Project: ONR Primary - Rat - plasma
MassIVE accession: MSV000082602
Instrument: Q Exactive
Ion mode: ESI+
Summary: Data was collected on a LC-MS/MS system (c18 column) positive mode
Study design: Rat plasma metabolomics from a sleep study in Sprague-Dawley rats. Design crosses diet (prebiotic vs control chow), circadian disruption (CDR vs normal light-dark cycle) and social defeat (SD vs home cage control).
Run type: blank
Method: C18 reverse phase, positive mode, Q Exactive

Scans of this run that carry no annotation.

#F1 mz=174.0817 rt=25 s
72.9375, 0.09; 85.9074, 0.05; 90.9032, 0.12; 92.9003, 0.37; 107.9508, 0.06; 113.9637, 0.12; 118.9678, 0.13; 131.9299, 0.13; 131.9742, 0.29; 133.9272, 0.36; 148.9774, 0.11; 149.9405, 0.35; 149.9850, 0.08; 150.9426, 0.09; 151.9373, 1.00; 155.9746, 0.09; 169.9490, 0.09; 174.0814, 0.83

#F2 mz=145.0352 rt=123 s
62.9294, 0.05; 84.9599, 0.14; 97.0075, 0.10; 102.9701, 0.04; 121.9662, 0.23; 122.0192, 1.00

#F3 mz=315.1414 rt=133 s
102.0912, 0.38; 119.1474, 0.06; 123.1171, 0.09; 315.1405, 1.00

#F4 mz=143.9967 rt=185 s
56.9652, 0.03; 62.9295, 0.08; 78.9971, 0.02; 79.0182, 0.02; 84.9598, 1.00; 97.0077, 0.17; 98.0965, 0.05; 102.0131, 0.04; 102.9703, 0.24; 103.9554, 0.04; 120.0236, 0.42; 120.9809, 0.10; 121.9661, 0.45; 122.0192, 0.84

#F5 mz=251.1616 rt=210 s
60.9286, 0.02; 73.8945, 0.02; 133.9706, 0.02; 251.1616, 1.00

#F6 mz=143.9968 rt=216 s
56.9652, 0.05; 60.9580, 0.04; 62.9294, 0.09; 78.9972, 0.03; 79.0181, 0.20; 84.9598, 0.89; 88.0231, 0.13; 97.0075, 0.20; 98.0962, 0.02; 102.9703, 0.23; 103.9554, 0.08; 120.0235, 0.41; 120.9651, 0.02; 120.9808, 0.11; 121.9661, 0.56; 122.0192, 1.00; 134.0123, 0.02

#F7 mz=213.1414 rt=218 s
50.0151, 0.02; 82.0868, 0.02; 88.0754, 0.03; 90.9032, 0.04; 95.0153, 0.02; 129.0477, 0.22; 131.0274, 0.02; 131.9296, 0.17; 131.9738, 0.03; 145.0426, 0.34; 149.9402, 0.59; 173.0002, 0.09; 179.1003, 0.04; 195.1307, 0.20; 197.1102, 0.09; 213.1415, 1.00

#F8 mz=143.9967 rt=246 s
56.9652, 0.03; 60.9582, 0.02; 62.9295, 0.10; 79.0181, 0.02; 84.9598, 0.86; 88.0231, 0.05; 97.0076, 0.20; 98.0964, 0.03; 102.9703, 0.19; 103.9556, 0.08; 104.0086, 0.02; 120.0235, 0.31; 120.9652, 0.02; 120.9810, 0.09; 121.9662, 0.75; 122.0192, 1.00

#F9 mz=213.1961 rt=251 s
88.0758, 0.09; 90.9033, 0.10; 95.0851, 0.02; 129.0477, 0.03; 131.9296, 0.32; 131.9742, 0.08; 136.0393, 0.02; 141.0006, 0.03; 142.1593, 0.03; 145.0432, 0.03; 148.9684, 0.02; 149.9404, 1.00; 154.9897, 0.03; 167.9507, 0.03; 169.1700, 0.02; 172.9557, 0.03; 173.0006, 0.08; 176.0204, 0.02; 213.1962, 0.46

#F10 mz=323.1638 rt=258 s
69.9809, 0.06; 115.9788, 0.06; 140.0993, 0.09; 282.1385, 0.12; 300.1479, 1.00; 304.2256, 0.10; 318.1585, 0.27

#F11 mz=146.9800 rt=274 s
64.9275, 0.16; 97.0074, 0.02; 105.9537, 0.08; 122.0191, 0.04; 123.9644, 1.00; 124.0148, 0.30; 128.9508, 0.07; 130.0289, 0.08; 142.0250, 0.03; 146.9810, 0.02

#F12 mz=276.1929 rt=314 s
85.0825, 0.05; 135.0776, 0.05; 172.8460, 0.04; 228.9806, 0.07; 276.1932, 1.00

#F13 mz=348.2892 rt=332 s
66.4007, 0.04; 75.6561, 0.04; 88.8083, 0.04; 99.8058, 0.05; 138.4735, 0.05; 218.3498, 0.05; 330.2780, 0.25; 348.2913, 1.00

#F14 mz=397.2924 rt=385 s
59.9694, 0.05; 103.0416, 0.07; 119.0859, 0.07; 138.9350, 0.06; 213.7485, 0.07; 379.3141, 1.00; 380.3127, 0.11; 397.2872, 0.71

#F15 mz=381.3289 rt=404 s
129.0471, 0.20; 145.0426, 0.24; 167.0734, 0.07; 326.3705, 0.06; 336.8562, 0.07; 348.9469, 0.07; 363.3164, 0.11; 381.3298, 1.00

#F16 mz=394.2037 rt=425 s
102.9424, 0.06; 160.8890, 0.06; 232.8450, 0.07; 353.1749, 0.56; 371.1888, 1.00; 372.1909, 0.12; 386.8289, 0.06

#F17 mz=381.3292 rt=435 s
126.1047, 0.04; 129.0476, 0.23; 145.0427, 0.22; 356.8723, 0.04; 381.3293, 1.00

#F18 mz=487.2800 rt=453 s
51.9493, 0.04; 57.0703, 0.11; 82.0030, 0.05; 263.0457, 0.21; 317.1250, 0.06; 319.1090, 0.34; 375.1732, 0.53; 431.2330, 0.09; 451.3016, 1.00; 452.3089, 0.11; 460.0793, 0.06

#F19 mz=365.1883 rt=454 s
70.9579, 0.03; 72.9375, 0.04; 90.9478, 0.03; 107.9665, 0.03; 144.9255, 0.03; 165.0361, 0.03; 205.9056, 0.03; 210.1973, 0.02; 239.8344, 0.03; 243.0679, 0.03; 279.1032, 0.13; 281.1186, 0.27; 283.1347, 0.10; 297.1150, 0.06; 299.1305, 0.31; 301.1455, 0.90; 302.1476, 0.06; 319.1564, 1.00; 320.1579, 0.05; 337.1670, 0.10

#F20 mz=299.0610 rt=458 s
55.9491, 0.03; 71.0969, 0.03; 74.0639, 0.03; 128.8828, 0.04; 253.8806, 0.08; 256.2635, 0.05; 257.2667, 1.00; 258.2699, 0.06; 299.0619, 0.06

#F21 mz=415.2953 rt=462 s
341.6885, 0.02; 376.3186, 1.00; 377.3219, 0.60; 378.3236, 0.14

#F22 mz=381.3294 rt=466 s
50.8948, 0.02; 79.0741, 0.02; 129.0476, 0.18; 145.0431, 0.20; 205.7560, 0.02; 363.3149, 0.08; 381.3294, 1.00

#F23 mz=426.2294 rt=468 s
72.9374, 0.07; 91.8922, 0.06; 146.9736, 0.52; 246.2294, 0.06; 309.1516, 0.12; 329.1767, 1.00; 330.1790, 0.06; 336.7443, 0.08; 347.1873, 0.50; 350.1373, 0.07; 385.2006, 0.09

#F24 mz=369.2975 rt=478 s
61.9471, 0.04; 80.9478, 0.05; 125.0283, 0.05; 290.9061, 0.05; 307.1826, 0.05; 369.2969, 1.00

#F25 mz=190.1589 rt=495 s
149.0233, 0.62; 149.0825, 0.06; 190.1586, 1.00

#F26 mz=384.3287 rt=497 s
52.0164, 0.05; 55.9621, 0.05; 69.0307, 0.05; 80.9480, 0.26; 92.0525, 0.15; 156.9805, 0.08; 175.0820, 0.07; 184.1987, 0.06; 384.3302, 1.00

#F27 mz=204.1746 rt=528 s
72.9374, 0.08; 90.9477, 0.03; 112.9667, 0.05; 113.9637, 1.00; 130.9773, 0.02; 131.9742, 0.55; 154.9902, 0.09; 204.1746, 0.31

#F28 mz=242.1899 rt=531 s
70.0608, 0.02; 90.9803, 0.02; 102.1392, 0.02; 184.8887, 0.14; 224.1441, 0.03; 242.1907, 1.00

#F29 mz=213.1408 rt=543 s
88.0757, 0.07; 90.9031, 0.09; 129.0479, 0.08; 131.9296, 0.37; 145.0426, 0.13; 149.9404, 1.00; 167.9509, 0.09; 172.9560, 0.08; 195.1309, 0.07; 197.1098, 0.02; 213.1407, 0.63

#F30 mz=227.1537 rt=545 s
55.0749, 0.04; 55.9720, 0.04; 90.9766, 0.40; 104.0196, 0.04; 117.1219, 0.05; 186.9421, 0.05; 218.8107, 0.05; 227.1537, 1.00

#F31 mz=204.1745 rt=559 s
72.9374, 0.05; 113.9637, 1.00; 131.9742, 0.59; 154.9899, 0.12; 204.1745, 0.62

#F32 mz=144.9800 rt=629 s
62.9295, 0.24; 103.9556, 0.10; 121.9661, 1.00; 144.9819, 0.03

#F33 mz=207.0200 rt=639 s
115.9641, 1.00; 116.9722, 0.03; 133.9744, 0.35; 156.9905, 0.02; 165.9909, 0.04; 184.0015, 0.14

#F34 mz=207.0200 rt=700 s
85.9425, 0.02; 115.9641, 1.00; 133.9746, 0.34; 146.1236, 0.02; 165.9909, 0.08; 184.0015, 0.12

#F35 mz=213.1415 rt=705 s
90.9033, 0.10; 129.0479, 0.21; 131.0272, 0.07; 131.9298, 0.37; 145.0428, 0.38; 149.9404, 0.93; 167.9512, 0.06; 172.9561, 0.06; 179.0991, 0.09; 195.1314, 0.21; 197.1105, 0.08; 213.1416, 1.00

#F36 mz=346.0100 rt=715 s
70.0653, 0.22; 72.9374, 0.08; 90.9478, 0.06; 97.0760, 0.05; 99.9480, 0.07; 108.9585, 0.03; 112.0994, 1.00; 114.9351, 0.06; 116.9507, 0.05; 150.9927, 0.03; 159.9686, 0.04; 174.0074, 0.05; 211.8694, 0.04; 214.7543, 0.04; 243.0064, 0.05; 249.0278, 0.03; 302.0184, 0.34; 329.8111, 0.04
